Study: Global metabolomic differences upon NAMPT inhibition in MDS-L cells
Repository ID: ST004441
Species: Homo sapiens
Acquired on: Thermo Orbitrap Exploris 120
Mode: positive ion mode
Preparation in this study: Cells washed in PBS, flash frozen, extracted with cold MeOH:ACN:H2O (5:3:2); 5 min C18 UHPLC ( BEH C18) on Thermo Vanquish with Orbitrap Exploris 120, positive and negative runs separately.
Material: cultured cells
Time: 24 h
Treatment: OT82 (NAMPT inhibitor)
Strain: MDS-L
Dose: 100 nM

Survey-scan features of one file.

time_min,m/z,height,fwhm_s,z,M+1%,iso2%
3.96,714.477,1.4e5,3,-,-,-
3.96,112.023,1.3e5,3,-,-,-
3.96,257.899,1.2e5,6,-,-,-
3.96,211.941,1.0e5,2,-,-,-
3.96,181.996,2.1e5,2,-,-,-
3.96,273.892,1.5e5,7,-,-,-
3.96,175.090,1.1e5,2,-,-,-
3.96,285.400,1.1e5,4,-,-,-
3.97,109.516,1.4e5,6,-,-,-
3.97,102.055,1.1e5,4,-,-,-
3.97,149.940,1.1e5,4,-,-,-
3.97,144.066,1.1e5,4,-,-,-
3.97,174.953,4.4e5,10,-,-,-
3.97,199.975,2.0e5,3,-,-,-
3.97,131.035,1.7e5,3,-,-,-
3.97,126.987,1.3e5,2,-,-,-
3.97,104.031,1.3e5,4,-,-,-
3.97,113.029,2.4e5,2,-,-,-
3.97,138.495,1.8e5,6,-,-,-
3.97,131.023,1.6e5,8,-,-,-
3.97,932.882,1.6e5,3,-,-,-
3.97,260.895,1.4e5,7,-,-,-
3.97,69.495,1.1e5,2,-,-,-
3.97,145.954,1.1e5,6,-,-,-
3.97,102.509,1.1e5,2,-,-,-
3.98,183.021,3.1e5,23,-,-,-
3.98,181.996,2.8e5,11,-,-,-
3.98,155.987,1.9e5,23,-,-,-
3.98,122.964,1.7e5,12,-,-,-
3.98,89.003,1.3e5,5,-,-,-
3.98,108.962,9.2e4,3,-,-,-
3.98,72.937,1.7e5,2,-,-,-
3.98,170.961,1.3e5,5,-,-,-
3.98,128.904,1.2e5,4,-,-,-
3.98,119.523,1.1e5,3,-,-,-
3.98,119.536,1.1e5,2,-,-,-
3.99,163.991,3.6e5,6,-,-,-
3.99,264.943,1.7e5,5,-,-,-
3.99,193.999,1.2e5,10,-,-,-
3.99,110.009,1.1e5,6,-,-,-
3.99,158.972,1.0e5,9,-,-,-
3.99,420.788,9.5e4,7,-,-,-
3.99,234.957,4.1e5,25,-,-,-
3.99,67.996,2.2e5,1,-,-,-
4.00,167.013,4.4e5,2,-,-,-
4.00,191.001,2.2e5,2,-,-,-
4.00,301.887,1.3e5,5,-,-,-
4.00,140.981,1.2e5,7,-,-,-
4.00,90.510,1.2e5,10,-,-,-
4.00,153.959,1.1e5,2,-,-,-
4.00,68.495,9.7e4,2,-,-,-
4.00,96.961,1.9e5,8,-,-,-
4.00,101.012,1.7e5,4,-,-,-
4.00,172.990,1.7e5,2,-,-,-
4.00,169.002,1.0e5,9,-,-,-
4.00,150.988,1.0e5,12,-,-,-
4.00,124.039,9.7e4,2,-,-,-
4.01,139.041,2.6e5,3,-,-,-
4.01,131.035,2.0e5,2,-,-,-
4.01,78.999,1.8e5,2,-,-,-
4.01,302.916,1.7e5,2,-,-,-
4.01,98.499,8.3e4,9,-,-,-
4.01,175.492,2.0e5,6,-,-,-
4.01,288.893,1.0e5,2,-,-,-
4.01,221.994,9.2e4,12,-,-,-
4.01,119.517,1.4e5,3,-,-,-
4.01,119.536,1.1e5,11,-,-,-
4.01,130.050,9.3e4,4,-,-,-
4.01,119.957,8.8e4,3,-,-,-
4.01,233.470,7.9e4,1,-,-,-
4.02,98.016,4.4e5,4,-,-,-
4.02,160.005,2.6e5,11,-,-,-
4.02,113.029,2.0e5,5,-,-,-
4.02,326.920,2.0e5,7,-,-,-
4.02,123.964,1.7e5,4,-,-,-
4.02,289.889,1.1e5,4,-,-,-
4.02,177.980,1.1e5,13,-,-,-
4.02,170.488,1.1e5,4,-,-,-
4.02,213.076,7.4e4,2,-,-,-
4.02,261.491,6.2e4,3,-,-,-
4.02,184.989,1.1e5,11,-,-,-
4.02,779.701,1.1e5,3,-,-,-
4.02,166.004,9.3e4,8,-,-,-
4.03,193.930,3.1e5,29,-,-,-
4.03,155.975,1.9e5,20,-,-,-
4.03,249.939,1.8e5,15,-,-,-
4.03,126.987,1.5e5,2,-,-,-
4.03,131.023,1.2e5,4,-,-,-
4.03,211.941,1.2e5,8,-,-,-
4.03,224.465,1.1e5,7,-,-,-
4.03,179.493,9.7e4,2,-,-,-
4.03,148.018,9.6e4,2,-,-,-
4.03,182.496,9.1e4,2,-,-,-
4.03,167.013,5.0e5,12,-,-,-
4.03,117.530,3.7e5,8,-,-,-
4.03,145.035,3.6e5,23,-,-,-
4.03,141.995,3.3e5,12,-,-,-
4.03,107.518,2.6e5,9,-,-,-
4.03,145.985,2.2e5,2,-,-,-
4.03,129.536,1.3e5,6,-,-,-
4.03,177.981,1.1e5,3,-,-,-
4.03,139.018,7.1e4,5,-,-,-
4.04,111.023,3.2e5,10,-,-,-
4.04,97.969,2.1e5,12,-,-,-
4.04,271.917,2.0e5,8,-,-,-
4.04,117.028,1.8e5,8,-,-,-
4.04,301.976,9.6e4,9,-,-,-
4.04,94.003,9.3e4,4,-,-,-
4.04,119.514,2.2e5,2,-,-,-
4.04,100.932,1.5e5,10,-,-,-
4.04,78.500,1.5e5,7,-,-,-
4.04,369.460,1.3e5,8,-,-,-
4.04,89.003,1.3e5,3,-,-,-
4.04,290.913,1.1e5,6,-,-,-
4.04,143.963,6.3e4,8,-,-,-
4.05,121.966,2.5e5,11,-,-,-
4.05,359.819,2.0e5,8,-,-,-
4.05,196.997,1.1e5,6,-,-,-
4.05,318.792,1.1e5,10,-,-,-
4.05,578.926,9.6e4,14,-,-,-
4.05,199.949,7.5e4,3,-,-,-
4.05,103.956,6.7e4,1,-,-,-
4.05,277.905,6.4e4,2,-,-,-
4.05,153.959,5.8e4,3,-,-,-
4.05,89.011,2.1e5,7,-,-,-
4.05,72.937,1.9e5,6,-,-,-
4.05,161.494,1.7e5,9,-,-,-
4.05,69.495,1.2e5,5,-,-,-
4.05,201.991,1.2e5,5,-,-,-
4.05,709.935,1.1e5,4,-,-,-
4.05,110.038,7.1e4,4,-,-,-
4.06,112.520,3.9e5,9,-,-,-
4.06,193.504,1.3e5,6,-,-,-
4.06,115.979,9.9e4,3,-,-,-
4.06,272.914,9.8e4,7,-,-,-
4.06,87.506,9.8e4,8,-,-,-
4.06,173.001,8.6e4,9,-,-,-
4.06,147.984,8.4e4,2,-,-,-
4.06,157.974,3.1e5,15,-,-,-
4.06,213.946,2.9e5,4,-,-,-
4.06,127.979,2.1e5,15,-,-,-
4.06,131.035,2.0e5,2,-,-,-
4.06,247.943,1.9e5,6,-,-,-
4.06,132.975,1.6e5,14,-,-,-
4.06,286.892,1.5e5,10,-,-,-
4.06,710.079,1.2e5,3,-,-,-
4.06,130.979,1.1e5,2,-,-,-
4.06,118.016,1.0e5,3,-,-,-
4.06,145.990,9.9e4,10,-,-,-
4.06,348.071,9.5e4,5,-,-,-
4.06,157.013,9.5e4,3,-,-,-
4.06,303.904,9.3e4,13,-,-,-
4.06,153.998,8.8e4,2,-,-,-
4.06,110.035,7.2e4,4,-,-,-
4.06,160.984,6.1e4,3,-,-,-
4.06,200.000,4.0e5,19,-,-,-
4.06,163.984,2.0e5,11,-,-,-
4.06,270.619,2.0e5,3,-,-,-
4.06,351.437,1.8e5,6,-,-,-
4.06,278.291,1.6e5,5,-,-,-
4.06,138.980,1.5e5,9,-,-,-
4.06,246.862,1.4e5,10,-,-,-
4.06,288.891,1.4e5,1,-,-,-
4.06,371.446,1.1e5,2,-,-,-
4.06,101.020,6.5e4,4,-,-,-
4.06,194.118,6.3e4,2,-,-,-
4.07,321.987,3.8e5,9,2,32,-
4.07,188.000,1.6e5,14,-,-,-
4.07,145.986,1.3e5,2,-,-,-
4.07,113.519,1.0e5,3,-,-,-
4.07,69.994,9.8e4,5,-,-,-
4.07,289.889,8.6e4,4,-,-,-
4.07,285.894,3.2e5,10,-,-,-
4.07,142.959,3.2e5,18,-,-,-
4.07,168.484,1.1e5,1,-,-,-
4.07,387.814,1.1e5,3,-,-,-
4.07,173.985,8.4e4,16,-,-,-
4.08,133.975,1.7e5,4,-,-,-
4.08,163.491,1.0e5,10,-,-,-
4.08,183.982,1.8e5,14,-,-,-
4.08,69.495,1.5e5,4,-,-,-
4.08,95.044,1.2e5,3,-,-,-
4.08,328.434,1.1e5,2,-,-,-
4.08,102.092,6.2e4,3,-,-,-
4.09,137.964,8.6e4,10,-,-,-
4.09,142.956,7.0e4,3,-,-,-
4.09,119.957,6.1e4,4,-,-,-
4.09,200.996,4.9e5,16,-,-,-
4.09,456.168,1.9e5,16,-,-,-
4.09,371.950,1.4e5,14,-,-,-
4.09,78.501,1.3e5,6,-,-,-
4.09,160.970,1.1e5,15,-,-,-
4.09,104.030,1.1e5,4,-,-,-
4.09,104.522,6.9e4,4,-,-,-
4.09,94.547,6.5e4,1,-,-,-
4.10,606.920,3.0e5,20,-,-,-
4.10,83.536,1.8e5,5,-,-,-
4.10,300.921,1.7e5,11,-,-,-
4.10,199.181,1.3e5,11,-,-,-
4.10,359.938,9.2e4,9,-,-,-
